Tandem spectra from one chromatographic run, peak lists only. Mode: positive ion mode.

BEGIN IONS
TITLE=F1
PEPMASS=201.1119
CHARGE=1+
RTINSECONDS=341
101.0643 4
102.1398 1
111.1003 32
119.1104 1
129.0724 94
145.1129 1
146.9985 7
153.0874 2
154.9744 4
157.0027 4
159.1189 2
165.1566 3
169.0075 5
173.0608 3
183.0434 100
END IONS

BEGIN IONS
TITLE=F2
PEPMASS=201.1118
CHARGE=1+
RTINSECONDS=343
101.1121 4
111.0834 30
129.0514 93
137.1625 1
147.0700 7
153.1352 2
155.0883 4
156.9694 4
159.0813 2
165.0775 2
169.0128 6
173.0713 2
183.0561 100
END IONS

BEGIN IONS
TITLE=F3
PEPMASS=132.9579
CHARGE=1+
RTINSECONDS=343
73.0297 5
75.0386 1
87.1214 56
88.0331 13
89.0124 100
90.0541 4
97.1323 9
101.0050 4
103.0487 1
105.1162 22
106.1151 2
114.1064 2
115.0059 39
116.0034 3
END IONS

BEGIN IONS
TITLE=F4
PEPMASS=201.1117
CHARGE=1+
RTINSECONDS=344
88.1171 3
111.1258 31
129.0936 100
145.1703 2
147.1030 7
153.1866 2
155.0145 4
157.0222 4
165.1049 3
169.0225 5
173.1119 3
183.1147 100
184.0099 1
END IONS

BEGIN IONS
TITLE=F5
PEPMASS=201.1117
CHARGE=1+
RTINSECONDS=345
111.0676 30
119.1403 1
129.0460 93
145.0818 2
147.0790 8
153.1704 2
154.9930 4
157.0100 6
158.0647 1
159.1044 1
165.1825 3
168.9897 5
173.0345 3
183.0675 100
183.9330 1
END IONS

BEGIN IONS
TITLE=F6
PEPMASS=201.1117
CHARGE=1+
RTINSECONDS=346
101.0939 4
111.0981 28
119.1547 1
129.0955 97
145.1879 2
147.0948 7
153.0653 3
155.0530 4
156.9841 5
159.1077 1
165.0968 2
169.0293 5
173.0717 3
183.1315 100
184.9890 1
END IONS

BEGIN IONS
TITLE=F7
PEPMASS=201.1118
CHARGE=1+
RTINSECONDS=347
111.1113 32
129.0793 95
145.1320 2
147.0861 7
154.9951 4
156.9851 4
159.1359 2
165.1005 2
168.9941 4
173.0638 3
183.0802 100
END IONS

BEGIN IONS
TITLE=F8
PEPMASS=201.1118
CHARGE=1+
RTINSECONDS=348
101.1130 4
111.1089 30
119.1565 1
129.1072 98
145.1846 1
147.0755 7
153.1625 2
155.0819 5
157.0027 5
159.1328 2
165.1102 3
169.0465 4
173.0983 4
183.1052 100
END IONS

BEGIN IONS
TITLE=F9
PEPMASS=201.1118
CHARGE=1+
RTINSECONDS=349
101.0791 4
111.1179 29
129.0634 97
141.0564 1
145.1199 2
147.0764 7
153.0632 1
155.0135 3
156.9839 5
159.1611 2
165.1106 3
169.0121 5
173.0937 4
183.0915 100
END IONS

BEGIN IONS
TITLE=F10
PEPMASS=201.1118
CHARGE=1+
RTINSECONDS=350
101.1265 4
111.1127 31
129.1053 100
147.0782 8
153.1105 3
155.0139 4
157.0089 5
159.1519 2
165.1436 2
169.0451 5
173.1992 4
183.1212 99
END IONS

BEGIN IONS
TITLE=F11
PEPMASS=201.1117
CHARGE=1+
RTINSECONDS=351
101.1036 4
111.0881 29
129.0650 98
145.1780 1
147.1171 7
155.0298 4
157.0543 4
159.1478 1
165.1855 2
169.0338 4
173.0981 3
183.1027 100
END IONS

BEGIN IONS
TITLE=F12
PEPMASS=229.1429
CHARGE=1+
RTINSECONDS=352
83.1021 5
88.1198 4
101.1099 3
111.0673 6
117.1535 1
129.1036 31
141.1061 4
142.0705 3
147.0680 41
169.0021 1
183.0091 3
184.8877 3
193.0886 13
196.9868 2
200.9541 3
211.0971 100
211.7767 4
END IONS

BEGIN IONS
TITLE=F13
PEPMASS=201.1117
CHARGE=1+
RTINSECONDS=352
101.1018 4
111.0982 27
129.0824 92
145.1929 2
147.0752 7
154.9852 4
157.1043 4
159.0986 2
165.1725 3
169.1295 4
173.0286 4
183.1018 100
END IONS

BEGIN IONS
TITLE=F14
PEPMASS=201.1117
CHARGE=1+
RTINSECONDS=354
88.1066 3
101.1154 4
111.0867 30
119.0742 1
129.0717 98
145.1514 1
147.0656 7
153.1617 2
154.9717 4
156.9851 5
159.0995 2
165.1234 3
168.9659 4
173.0391 3
183.0700 100
END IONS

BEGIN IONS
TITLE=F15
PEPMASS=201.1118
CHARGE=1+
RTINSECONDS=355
88.1254 2
101.1077 4
111.0931 27
129.1179 97
141.1349 1
145.1104 2
147.0659 7
153.1056 3
155.0101 4
157.0019 4
159.1295 1
165.1992 3
169.0717 3
172.9988 3
183.0656 100
183.9947 1
END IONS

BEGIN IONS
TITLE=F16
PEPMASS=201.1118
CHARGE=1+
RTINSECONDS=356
101.1150 3
111.1055 31
129.0742 100
145.1236 2
147.0591 7
153.0958 1
155.0308 4
156.9640 4
165.0925 3
169.0476 3
173.0940 3
183.1012 100
END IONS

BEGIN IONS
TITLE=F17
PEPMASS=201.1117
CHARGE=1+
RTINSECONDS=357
102.1119 1
111.0813 28
129.0505 93
145.1051 2
147.0506 7
153.1290 2
155.0151 3
156.9812 4
159.1512 2
165.1213 3
169.0360 3
173.0543 2
183.0921 100
END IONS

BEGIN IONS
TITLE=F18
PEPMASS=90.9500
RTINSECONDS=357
59.0312 100
62.0883 46
74.0608 46
75.0598 6
78.9130 29
END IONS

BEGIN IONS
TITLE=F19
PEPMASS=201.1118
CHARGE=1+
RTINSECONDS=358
101.1297 5
111.1056 28
129.0684 96
145.1164 2
147.0879 7
153.1673 2
155.0211 4
157.0232 4
159.1797 2
165.1746 3
169.0535 3
173.1863 3
183.1062 100
END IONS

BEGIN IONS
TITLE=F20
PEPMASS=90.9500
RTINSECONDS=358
59.0232 40
60.0852 2
62.0706 9
63.0428 6
71.0818 2
73.0266 100
73.9831 3
79.1065 2
END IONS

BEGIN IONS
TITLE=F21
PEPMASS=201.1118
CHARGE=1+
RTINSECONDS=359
88.0882 3
101.1123 5
111.0833 29
129.0539 94
145.0884 1
147.0911 6
153.0718 2
155.0348 5
157.0109 5
159.1492 2
165.0906 3
169.0276 3
173.0643 3
183.0805 100
END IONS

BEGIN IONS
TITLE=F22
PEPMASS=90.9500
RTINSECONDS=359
59.0541 36
62.0611 7
62.9948 7
73.0545 100
73.9401 7
78.9916 3
86.0860 3
END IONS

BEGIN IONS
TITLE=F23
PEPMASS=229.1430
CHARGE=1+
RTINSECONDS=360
83.1004 4
88.1229 4
101.1401 2
111.1100 7
129.1010 35
141.0879 5
142.1408 3
147.0622 40
173.0989 1
183.0908 2
185.0144 2
193.1365 11
197.1242 1
201.0267 2
211.1356 100
211.8577 2
END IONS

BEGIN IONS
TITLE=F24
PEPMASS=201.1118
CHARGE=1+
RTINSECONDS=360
88.0838 2
101.1247 4
111.0877 30
129.1141 99
147.0597 8
153.1246 2
155.0103 3
157.0414 5
159.1225 2
165.1530 3
169.0853 3
173.1276 3
183.1160 100
END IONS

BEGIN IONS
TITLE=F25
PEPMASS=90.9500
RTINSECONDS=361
55.0482 4
61.0620 23
63.0531 3
72.9987 100
73.9934 3
75.0899 2
78.9870 1
END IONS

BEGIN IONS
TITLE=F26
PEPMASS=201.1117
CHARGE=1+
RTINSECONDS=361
101.1198 4
111.0893 28
129.0864 96
141.1846 1
145.1026 1
147.0664 6
153.1658 2
155.0095 4
156.9893 6
159.1118 1
165.0901 3
169.1182 3
173.0371 3
183.1006 100
END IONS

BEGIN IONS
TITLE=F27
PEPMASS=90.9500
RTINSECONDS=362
59.0241 40
61.0250 12
62.0922 11
72.0914 16
73.0511 100
74.0954 4
END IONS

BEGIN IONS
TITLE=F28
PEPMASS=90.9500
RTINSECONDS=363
58.0077 5
58.9999 51
61.0937 16
63.0331 3
72.0837 28
73.0322 100
73.9107 6
79.1131 3
81.0695 1
END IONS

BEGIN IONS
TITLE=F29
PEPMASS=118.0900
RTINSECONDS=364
57.0424 3
73.1077 19
74.9683 100
89.1113 3
90.0572 3
91.1145 29
99.0597 2
100.0308 51
100.9622 58
102.0713 1
END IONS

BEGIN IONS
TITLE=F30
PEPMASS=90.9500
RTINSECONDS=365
57.0850 6
58.0741 8
58.9975 51
61.0121 19
62.0475 18
72.9908 100
73.9511 6
75.0740 1
79.0207 4
80.0633 3
END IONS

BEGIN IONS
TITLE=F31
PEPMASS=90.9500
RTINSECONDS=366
55.0851 3
59.0783 36
60.0563 4
61.0938 23
62.0680 8
72.0456 18
73.0209 100
73.9767 2
77.0737 3
79.0976 3
82.0349 3
END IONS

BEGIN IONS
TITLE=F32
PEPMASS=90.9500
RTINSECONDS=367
55.0792 3
59.0790 35
60.0864 2
61.0337 14
63.0760 3
72.9990 100
73.9981 2
79.0866 2
81.0125 2
END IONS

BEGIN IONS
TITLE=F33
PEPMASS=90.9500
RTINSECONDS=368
57.0840 2
59.0234 41
64.0392 2
73.0932 100
74.0219 2
79.0875 3
END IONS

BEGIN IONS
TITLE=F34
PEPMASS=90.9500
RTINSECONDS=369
58.9888 31
60.0161 2
61.0285 15
63.0809 7
73.0142 100
74.0678 3
81.0457 1
END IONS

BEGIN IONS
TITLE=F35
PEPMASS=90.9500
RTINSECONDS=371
56.9852 2
58.9855 40
60.0386 2
61.0412 11
63.0545 5
70.9173 2
72.0636 27
73.0872 100
74.0153 2
END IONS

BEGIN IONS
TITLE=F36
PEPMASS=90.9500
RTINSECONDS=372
60.0831 3
72.0732 32
73.0255 100
74.0088 3
74.9055 1
81.1172 2
END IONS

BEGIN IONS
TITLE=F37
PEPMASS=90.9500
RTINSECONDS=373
57.9639 3
59.0723 32
61.0830 15
63.0147 6
73.0277 100
74.0210 3
79.0807 3
END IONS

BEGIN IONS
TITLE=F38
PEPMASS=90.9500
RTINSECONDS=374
57.0639 2
58.0367 5
59.0155 33
61.0927 16
73.0496 100
74.0788 15
75.0168 3
END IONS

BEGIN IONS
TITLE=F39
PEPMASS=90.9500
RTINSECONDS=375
59.0344 43
60.0369 4
61.0350 18
65.0318 1
72.0698 21
73.0273 100
74.0119 3
END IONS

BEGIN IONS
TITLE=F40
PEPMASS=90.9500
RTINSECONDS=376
55.0424 4
59.0398 28
60.0846 2
61.0271 23
63.0006 3
72.9926 100
74.0093 8
END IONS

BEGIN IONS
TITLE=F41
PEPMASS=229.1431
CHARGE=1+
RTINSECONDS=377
71.0877 1
83.1148 3
111.0746 7
117.1587 1
129.1037 34
141.1271 5
142.0977 2
147.0712 41
173.1756 1
183.1042 2
185.1251 2
187.1958 1
193.1257 13
197.0926 1
201.0702 2
211.1389 100
END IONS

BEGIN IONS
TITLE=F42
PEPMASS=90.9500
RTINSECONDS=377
59.0717 100
61.0891 18
63.0936 14
73.9396 5
79.0330 14
END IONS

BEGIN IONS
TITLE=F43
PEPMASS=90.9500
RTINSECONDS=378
59.0273 35
61.0652 18
63.0949 3
72.0947 28
73.0252 100
73.9800 4
79.1049 5
END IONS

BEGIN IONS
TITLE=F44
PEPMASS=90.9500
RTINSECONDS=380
55.0241 1
56.0074 1
58.9955 46
61.0652 11
72.0715 35
72.9911 100
73.9967 6
75.0900 1
77.0906 4
78.9949 2
END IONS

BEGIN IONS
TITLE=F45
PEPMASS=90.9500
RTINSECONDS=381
57.9699 5
59.0143 100
60.0415 4
61.0905 32
63.0018 28
73.9494 6
75.0564 8
78.9852 6
END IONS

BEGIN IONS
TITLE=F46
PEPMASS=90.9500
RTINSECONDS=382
59.0824 37
60.0559 3
61.0885 9
63.0555 3
63.9834 2
72.0978 21
73.0220 100
73.9363 4
79.1038 3
END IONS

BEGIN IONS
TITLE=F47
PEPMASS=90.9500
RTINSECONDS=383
61.0684 18
63.0788 4
72.0544 28
73.0020 100
75.0936 2
77.0713 4
79.0366 2
END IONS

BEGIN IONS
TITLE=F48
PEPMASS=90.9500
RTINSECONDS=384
57.0133 1
58.9433 29
63.0926 3
67.0902 2
73.0334 100
74.0347 1
75.0422 2
78.9575 1
END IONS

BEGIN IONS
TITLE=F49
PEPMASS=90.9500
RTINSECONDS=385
57.0594 1
58.9711 29
61.0815 10
63.0627 1
71.0726 2
73.0235 100
73.9609 4
79.0525 3
END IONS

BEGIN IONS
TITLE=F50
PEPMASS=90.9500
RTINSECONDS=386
55.0424 3
59.0820 49
60.0463 1
61.0629 7
63.0502 5
71.0872 1
72.0357 31
73.0051 100
73.9710 4
79.0416 5
80.0200 3
82.0817 3
END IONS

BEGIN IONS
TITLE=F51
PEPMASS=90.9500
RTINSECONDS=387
55.9365 1
59.0598 31
60.0620 4
63.0483 7
73.0675 100
74.0241 3
78.8722 1
END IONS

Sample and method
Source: Homo sapiens
Acquired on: LTQ Orbitrap Velos (Thermo Scientific)
Preparation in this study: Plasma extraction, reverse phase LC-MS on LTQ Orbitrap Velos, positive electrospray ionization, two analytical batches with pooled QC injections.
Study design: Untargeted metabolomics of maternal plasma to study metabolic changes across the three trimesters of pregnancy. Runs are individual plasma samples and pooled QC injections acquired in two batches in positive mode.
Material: maternal plasma
Project: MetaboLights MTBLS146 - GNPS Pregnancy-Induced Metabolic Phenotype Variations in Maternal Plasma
